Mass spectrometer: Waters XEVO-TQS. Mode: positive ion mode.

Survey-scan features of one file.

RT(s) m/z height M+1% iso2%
98 306.652 6.6e6 - -
98 181.751 6.6e6 - -
98 333.731 6.5e6 - -
98 156.911 6.4e6 - -
98 156.975 6.3e6 - -
98 156.783 6.0e6 - -
98 166.066 5.9e6 - -
98 234.888 5.6e6 - -
98 156.079 5.4e6 - -
101 304.412 2.0e7 - -
101 304.604 1.4e7 - -
101 304.668 1.1e7 - -
101 305.244 8.0e6 - -
101 98.202 7.1e6 - -
101 157.039 6.2e6 - -
101 157.167 6.2e6 - -
101 305.500 5.5e6 - -
101 98.266 5.3e6 - -
101 156.847 5.2e6 - -
101 361.642 5.2e6 - -
101 157.231 5.1e6 - -
101 246.924 5.1e6 - -
101 156.143 4.9e6 - -
104 304.284 2.4e7 - -
104 304.348 2.1e7 - -
104 305.372 7.5e6 - -
104 304.732 7.4e6 - -
104 360.874 6.8e6 - -
104 306.780 6.8e6 - -
108 182.327 6.3e6 - -
108 345.958 5.5e6 - -
120 343.206 5.0e6 - -
127 136.936 5.4e6 - -
130 136.040 6.4e7 - -
130 135.975 6.3e7 - -
130 135.847 6.0e7 - -
130 135.911 6.0e7 - -
130 136.232 5.8e7 - -
130 136.168 5.8e7 - -
130 136.104 5.7e7 - -
